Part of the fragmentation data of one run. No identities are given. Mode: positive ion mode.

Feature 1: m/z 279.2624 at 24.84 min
[147.1482:42]; [149.0958:562]; [169.2104:21]; [194.0544:31]; [201.0808:173]; [205.1294:360]; [210.9609:35]; [219.0713:999]; [223.0859:51]; [247.3044:39]; [250.2734:38]; [261.2250:89]

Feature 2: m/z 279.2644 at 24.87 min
[135.0544:34]; [143.1170:29]; [149.1195:623]; [197.2413:20]; [201.1126:407]; [204.8169:32]; [205.1112:147]; [219.1337:999]; [221.2695:21]; [261.1743:69]

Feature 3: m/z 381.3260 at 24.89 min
[135.1796:93]; [143.1690:128]; [161.1831:175]; [163.1526:134]; [173.1793:149]; [179.1167:107]; [181.1866:310]; [187.1535:221]; [197.2246:524]; [199.1580:141]; [201.2142:407]; [203.1912:145]; [215.1835:747]; [225.0933:313]; [233.1796:145]; [243.1729:860]; [257.1226:96]; [261.1676:999]; [275.1660:433]; [279.2176:128]; [293.2378:157]; [363.3408:109]

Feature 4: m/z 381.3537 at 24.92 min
[145.1884:119]; [158.1479:65]; [159.1170:78]; [165.0987:64]; [169.1148:135]; [173.2146:85]; [181.1388:422]; [187.2244:188]; [197.1956:546]; [199.1856:164]; [201.1920:105]; [215.1898:526]; [225.1986:503]; [233.1765:55]; [243.2033:999]; [257.2191:80]; [261.2150:630]; [275.1870:449]; [279.2044:188]; [293.1713:110]; [325.2420:53]; [363.4177:130]

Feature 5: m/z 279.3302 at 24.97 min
[149.0978:688]; [159.1170:23]; [189.1789:25]; [191.9916:45]; [201.1602:108]; [205.0841:341]; [206.1790:25]; [215.1942:28]; [217.2104:37]; [219.1023:999]; [243.2106:21]; [261.2560:72]; [263.2108:60]

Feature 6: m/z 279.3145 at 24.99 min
[149.1135:706]; [183.1795:102]; [191.0540:55]; [201.1666:272]; [204.9490:258]; [205.1891:230]; [217.1483:61]; [219.1101:999]

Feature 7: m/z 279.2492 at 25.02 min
[149.0932:608]; [157.9606:22]; [169.1794:22]; [201.1538:56]; [205.1194:370]; [219.1168:999]; [236.1476:23]; [237.1796:27]; [243.3045:32]; [261.0856:44]

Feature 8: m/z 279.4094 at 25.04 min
[109.1480:26]; [127.0228:27]; [149.1198:733]; [194.0546:27]; [201.0440:107]; [201.2392:33]; [204.7734:23]; [205.1096:298]; [219.1080:999]; [223.1223:22]; [243.1339:73]; [252.2421:41]

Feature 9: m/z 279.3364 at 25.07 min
[147.1796:27]; [149.1101:999]; [163.1402:26]; [201.1997:254]; [205.1369:226]; [219.1311:802]; [223.2110:21]; [233.0769:32]; [233.2625:25]; [261.2977:51]

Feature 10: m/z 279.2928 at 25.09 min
[149.0982:649]; [167.1477:36]; [169.0232:30]; [173.2105:46]; [201.2104:165]; [204.8796:68]; [205.1456:79]; [215.1528:59]; [219.1328:999]; [261.2389:52]

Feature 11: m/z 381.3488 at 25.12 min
[133.1275:75]; [149.1375:95]; [169.1661:193]; [173.2223:113]; [179.2015:217]; [181.1420:175]; [187.1317:90]; [191.1581:73]; [197.1877:423]; [199.1625:65]; [201.1539:190]; [205.1575:58]; [215.1688:794]; [225.1515:436]; [229.2236:129]; [243.1680:999]; [247.1667:108]; [257.2263:62]; [261.2149:641]; [265.1983:64]; [275.2063:292]; [293.1807:129]

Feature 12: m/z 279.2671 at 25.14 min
[149.1205:834]; [167.1168:97]; [191.0857:37]; [201.1190:218]; [205.1022:250]; [219.1657:999]; [222.2105:26]

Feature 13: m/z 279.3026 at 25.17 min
[137.1795:111]; [148.8071:102]; [149.1146:999]; [167.0493:69]; [201.1782:121]; [205.1358:412]; [218.1483:79]; [219.1511:978]; [233.0860:85]; [243.1177:28]; [247.2113:35]; [251.1804:45]; [261.2525:92]

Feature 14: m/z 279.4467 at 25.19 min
[149.0887:318]; [163.2107:35]; [167.1482:45]; [201.0972:74]; [205.1976:203]; [219.1357:999]; [236.9715:20]; [243.2083:30]

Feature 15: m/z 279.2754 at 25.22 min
[141.1473:41]; [149.1472:456]; [175.1483:69]; [201.0906:170]; [205.1535:249]; [219.1490:999]; [223.2408:54]; [233.0976:105]; [243.0858:39]

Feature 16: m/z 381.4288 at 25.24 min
[145.1238:110]; [147.1456:62]; [149.0952:72]; [157.1496:63]; [163.1891:72]; [171.1425:120]; [173.1801:49]; [179.1659:259]; [181.1729:156]; [189.0232:91]; [197.1715:388]; [199.1889:143]; [215.1462:539]; [225.1525:338]; [233.2327:56]; [243.1954:999]; [247.2074:156]; [261.1562:750]; [275.1819:256]; [279.1753:55]; [313.0532:85]; [363.2653:79]

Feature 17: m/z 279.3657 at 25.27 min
[149.1217:519]; [191.0899:26]; [200.2104:29]; [201.0783:229]; [204.0859:43]; [205.0977:309]; [215.1725:47]; [219.1303:999]; [248.1169:68]; [260.2839:33]; [261.0571:42]

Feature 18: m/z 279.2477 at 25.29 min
[149.1445:489]; [173.1796:20]; [177.0371:29]; [190.0892:24]; [201.1792:181]; [205.1616:156]; [215.2638:20]; [219.1051:999]; [223.1385:25]; [261.2639:40]

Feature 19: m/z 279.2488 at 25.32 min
[149.1544:514]; [191.1478:36]; [201.1474:151]; [204.8553:44]; [205.1172:337]; [217.1484:21]; [219.1361:999]; [261.0577:50]; [263.2101:25]

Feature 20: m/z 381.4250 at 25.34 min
[149.1371:132]; [169.2201:112]; [173.2127:73]; [179.1973:193]; [181.1589:507]; [182.0552:66]; [183.1172:101]; [184.1812:84]; [187.1957:205]; [191.1949:89]; [193.0471:66]; [197.1710:584]; [199.2255:199]; [201.1740:282]; [215.1484:659]; [225.1124:344]; [229.1346:78]; [233.2175:109]; [243.1604:999]; [261.1833:886]; [275.1698:169]; [293.1057:102]

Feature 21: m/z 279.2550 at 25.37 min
[149.1193:914]; [167.0574:29]; [201.0731:306]; [205.1183:327]; [219.1225:999]; [220.9600:25]; [223.1171:54]; [237.2426:23]; [250.3046:43]; [261.2109:47]

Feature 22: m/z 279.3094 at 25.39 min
[149.1451:941]; [167.1578:78]; [187.2109:30]; [191.1788:27]; [201.0894:129]; [205.1293:213]; [219.1219:999]; [221.1789:24]; [223.1170:70]; [232.2732:33]; [233.1789:26]; [243.1407:51]; [250.9295:54]; [254.9605:45]; [261.3195:76]; [276.9611:25]

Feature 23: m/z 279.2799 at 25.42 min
[149.0787:441]; [189.2418:26]; [191.1484:21]; [201.1381:105]; [205.1387:95]; [215.1353:33]; [219.1698:999]; [243.1064:43]; [246.2107:27]; [261.2110:25]

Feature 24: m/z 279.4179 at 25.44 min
[149.1259:541]; [167.2107:42]; [201.1190:140]; [205.1666:176]; [219.1185:999]; [222.0855:68]; [223.2730:20]; [237.2480:78]; [261.1982:149]; [263.1168:66]

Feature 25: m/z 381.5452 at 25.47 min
[163.1993:146]; [169.2207:205]; [171.1866:100]; [173.1429:106]; [181.1814:439]; [187.2051:221]; [197.1529:277]; [199.1549:342]; [201.1786:248]; [205.2026:120]; [215.1685:904]; [225.1523:451]; [233.1741:134]; [243.1734:999]; [247.1620:146]; [261.1690:618]; [262.0597:73]; [275.1702:306]; [279.2239:188]; [293.1116:149]; [331.2612:75]; [335.9622:75]

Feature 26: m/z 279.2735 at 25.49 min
[149.1406:514]; [173.2112:21]; [201.0815:166]; [205.2445:248]; [215.1871:39]; [219.1143:999]; [233.1761:49]; [242.1794:20]; [247.2165:82]; [260.0232:38]

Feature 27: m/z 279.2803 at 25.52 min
[149.1331:574]; [167.1480:54]; [193.9608:52]; [201.0825:395]; [205.2442:77]; [219.1500:999]; [220.9610:37]; [271.7733:101]

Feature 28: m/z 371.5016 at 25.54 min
[129.1730:999]; [133.1481:58]; [147.1368:612]; [176.1795:47]; [205.1794:23]; [241.2524:437]; [259.2457:552]; [302.9297:77]; [335.2424:36]; [354.3338:35]; [355.1361:37]; [355.3425:35]

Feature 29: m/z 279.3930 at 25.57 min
[149.1199:787]; [187.2104:46]; [197.1167:40]; [201.0885:337]; [203.1167:23]; [205.1326:305]; [219.1343:999]; [237.2420:37]; [261.2422:27]

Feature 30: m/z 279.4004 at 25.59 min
[109.1170:24]; [149.1392:567]; [166.1794:31]; [194.0546:26]; [201.0759:74]; [202.1483:25]; [205.1505:306]; [215.1986:45]; [219.1272:999]; [222.9611:43]; [237.2419:34]; [255.8667:23]; [261.1956:61]

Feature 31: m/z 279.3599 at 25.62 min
[149.1307:707]; [173.1390:46]; [197.0981:54]; [201.1733:193]; [204.8735:78]; [205.1744:243]; [219.1370:999]; [223.2419:109]; [235.1167:28]; [251.0231:42]; [261.0549:68]

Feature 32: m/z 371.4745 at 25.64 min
[112.1472:20]; [147.1672:999]; [171.2105:60]; [205.1485:21]; [240.8079:67]; [241.1864:275]; [244.1480:25]; [259.2748:741]; [299.0859:42]; [324.9291:22]; [342.9918:80]; [355.1864:104]

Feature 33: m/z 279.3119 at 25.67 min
[149.1489:500]; [167.1481:29]; [201.1171:40]; [205.0996:232]; [219.1788:999]; [233.0234:35]; [242.2695:88]; [261.0809:36]

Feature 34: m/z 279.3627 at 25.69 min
[149.1240:370]; [192.9917:32]; [197.2420:30]; [201.1673:179]; [205.1058:131]; [219.1244:999]; [233.0233:26]

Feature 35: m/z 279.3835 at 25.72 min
[149.1859:582]; [167.1262:78]; [173.1170:35]; [187.2344:65]; [199.1797:65]; [201.0892:88]; [205.1521:333]; [210.9607:24]; [215.0858:40]; [219.1249:999]; [243.1792:22]; [260.8672:27]; [261.2004:29]

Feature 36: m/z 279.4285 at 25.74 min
[145.1485:21]; [149.0842:662]; [173.1143:27]; [201.2048:72]; [205.1733:201]; [219.1343:999]; [221.1296:44]; [243.2154:106]; [256.8981:37]; [261.1740:65]

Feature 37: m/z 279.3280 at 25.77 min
[149.1289:204]; [164.1035:24]; [167.1365:36]; [201.1399:106]; [205.1580:123]; [219.1335:999]; [243.2990:53]; [261.1866:48]

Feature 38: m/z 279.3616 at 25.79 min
[145.1484:26]; [149.1312:343]; [173.1791:26]; [187.1480:21]; [201.1604:85]; [205.1584:226]; [219.1632:999]

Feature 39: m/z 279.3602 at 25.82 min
[149.1285:567]; [159.0852:21]; [171.1169:67]; [201.1442:135]; [205.0807:169]; [215.1167:29]; [219.1221:999]; [223.1495:52]; [233.1788:23]; [261.1672:66]

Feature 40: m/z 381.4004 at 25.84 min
[155.1996:64]; [157.1630:129]; [161.1592:142]; [163.0322:109]; [171.1530:92]; [179.1705:115]; [181.1172:242]; [184.1438:72]; [187.2396:171]; [197.1790:415]; [199.1809:304]; [205.1591:118]; [215.1882:591]; [217.1141:63]; [219.1626:128]; [225.1395:254]; [233.1734:109]; [243.1540:999]; [247.1838:96]; [261.1667:786]; [275.1805:369]; [293.1957:310]

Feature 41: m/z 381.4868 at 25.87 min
[163.1958:116]; [169.2111:170]; [173.2067:154]; [177.2259:74]; [181.1621:219]; [187.2121:126]; [197.2230:470]; [199.1665:299]; [201.1691:185]; [205.1937:111]; [207.0939:107]; [215.1592:590]; [225.2143:350]; [233.1874:137]; [243.1458:999]; [247.2337:150]; [257.1859:70]; [261.1935:953]; [274.7537:97]; [275.1562:345]; [279.1579:115]; [293.1674:142]

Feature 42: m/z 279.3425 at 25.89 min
[149.1237:480]; [165.1481:31]; [175.0858:20]; [191.1200:22]; [201.1223:118]; [205.0825:79]; [215.1181:67]; [219.1396:999]; [261.2732:28]

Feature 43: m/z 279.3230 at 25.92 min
[149.1055:372]; [191.1794:27]; [197.1897:22]; [201.1195:74]; [205.1257:236]; [219.1386:999]; [223.1847:35]; [243.1664:28]

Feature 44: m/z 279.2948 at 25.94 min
[149.1597:448]; [196.2423:39]; [201.1245:108]; [205.1642:186]; [219.1263:999]; [223.1926:79]; [243.0544:31]; [261.1495:98]

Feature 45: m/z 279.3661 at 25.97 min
[149.1642:723]; [201.1528:79]; [205.0127:71]; [205.2246:105]; [219.1384:999]; [220.0556:46]; [243.1790:22]; [255.9296:39]

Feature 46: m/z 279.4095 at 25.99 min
[149.1452:449]; [187.1173:29]; [199.2418:24]; [201.1112:149]; [205.1398:296]; [219.1075:999]; [223.0857:34]; [261.2093:23]

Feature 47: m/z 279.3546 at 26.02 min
[149.1076:664]; [178.0860:40]; [187.2109:59]; [201.1090:319]; [205.1197:296]; [215.1597:83]; [219.1298:999]; [223.2108:37]; [243.0970:118]; [243.2862:52]; [261.1170:64]

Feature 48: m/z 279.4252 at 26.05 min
[149.1584:520]; [201.0970:437]; [205.1167:546]; [219.1118:999]; [237.2110:75]; [243.0972:138]; [251.1476:20]; [261.2247:180]

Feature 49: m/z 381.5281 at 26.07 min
[143.1519:87]; [161.1495:114]; [163.1732:141]; [169.1716:170]; [171.2161:116]; [173.1806:103]; [179.1647:165]; [181.1894:578]; [197.1274:350]; [199.2097:227]; [201.2125:135]; [205.2093:122]; [215.1585:999]; [217.1979:161]; [219.1400:107]; [225.1430:779]; [243.1630:854]; [244.2036:113]; [261.1942:989]; [275.2217:393]; [279.1839:165]; [364.3984:142]

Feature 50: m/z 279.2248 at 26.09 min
[149.1478:658]; [201.0833:149]; [205.1748:315]; [219.1399:999]; [243.1170:50]; [261.1720:190]; [261.3160:28]

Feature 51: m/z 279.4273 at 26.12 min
[143.0858:26]; [149.1110:292]; [201.0976:137]; [205.0462:118]; [219.1036:999]; [219.9918:25]; [221.0856:27]; [223.1171:27]; [233.2154:29]; [261.1483:30]

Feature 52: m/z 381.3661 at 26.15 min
[143.0780:78]; [161.0850:125]; [169.1599:202]; [171.1637:84]; [173.1411:125]; [179.2161:120]; [181.1950:468]; [187.1756:307]; [197.1992:385]; [199.1814:158]; [201.1222:153]; [205.1926:142]; [215.2004:790]; [217.2094:103]; [225.2074:444]; [233.1285:166]; [243.1871:999]; [247.2808:143]; [261.1985:739]; [275.1519:320]; [293.2339:109]; [363.3065:127]

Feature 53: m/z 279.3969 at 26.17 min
[149.1104:555]; [191.1812:27]; [201.1442:121]; [203.0233:29]; [205.1171:214]; [219.1459:999]; [223.1171:27]; [241.8358:49]

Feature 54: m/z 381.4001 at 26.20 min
[163.1541:151]; [169.1975:242]; [173.1679:119]; [179.1687:128]; [181.1624:231]; [187.1858:72]; [197.1787:469]; [199.1975:234]; [201.1932:150]; [203.1381:95]; [205.2259:94]; [215.1945:653]; [217.2383:129]; [225.1585:450]; [243.2007:999]; [247.1878:95]; [261.1724:834]; [275.2111:266]; [279.2245:121]; [293.1752:250]; [336.2737:72]; [363.4070:90]

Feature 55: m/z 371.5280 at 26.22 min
[147.1648:999]; [192.0232:37]; [241.2411:218]; [257.1483:31]; [258.9459:90]; [259.2488:908]; [325.1794:121]; [327.3046:63]; [353.3890:39]; [355.1893:171]

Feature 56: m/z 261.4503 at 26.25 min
[153.0858:51]; [162.9303:41]; [172.9441:38]; [173.1973:106]; [187.0854:31]; [197.1577:245]; [199.1378:112]; [201.1395:355]; [203.0768:21]; [215.1312:639]; [217.2223:34]; [219.2731:61]; [225.0703:58]; [233.1668:105]; [243.1621:999]

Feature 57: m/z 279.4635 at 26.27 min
[137.1794:49]; [149.1177:372]; [173.2108:32]; [201.0786:204]; [204.8638:61]; [205.1496:219]; [215.2107:24]; [219.1226:999]; [243.2108:38]; [251.0544:43]; [261.3059:110]

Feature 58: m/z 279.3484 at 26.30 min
[149.1061:450]; [165.1170:24]; [201.1603:214]; [205.1109:115]; [215.1480:27]; [219.1399:999]; [261.2479:23]

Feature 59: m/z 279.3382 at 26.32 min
[149.1003:521]; [161.1481:24]; [191.1166:33]; [201.1246:110]; [204.9500:47]; [205.1976:227]; [219.1187:999]; [243.1482:47]; [251.2111:26]; [261.2607:98]

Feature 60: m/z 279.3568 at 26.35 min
[149.1141:246]; [167.0859:20]; [173.0720:31]; [201.1181:275]; [204.7857:76]; [205.1485:150]; [219.1444:999]; [222.9922:27]

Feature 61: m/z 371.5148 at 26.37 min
[129.1596:999]; [147.1347:610]; [240.9644:35]; [241.1996:131]; [259.2872:385]; [303.1812:25]; [354.2421:56]; [355.1281:144]

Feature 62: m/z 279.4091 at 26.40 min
[149.1232:438]; [173.2126:25]; [201.0941:241]; [205.1334:233]; [215.1481:44]; [219.1403:999]; [243.1168:34]; [255.8673:22]; [261.1675:68]; [263.1795:23]

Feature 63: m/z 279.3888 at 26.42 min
[149.1261:708]; [188.2108:24]; [201.1313:193]; [205.1798:211]; [219.1243:999]; [223.1795:47]; [242.1795:30]; [261.1951:181]

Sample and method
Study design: Plant-insect interaction between Tithonia diversifolia and the butterfly Chlosyne lacinia was profiled by untargeted LC-MS/MS. Extracts of plant leaves and of insect feces, larvae, pupae, butterflies and eggs were compared to follow how plant metabolites are processed.
Run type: blank
Method: positive mode, ion trap
Data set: C.lacinia e T. diversifolia
Accession: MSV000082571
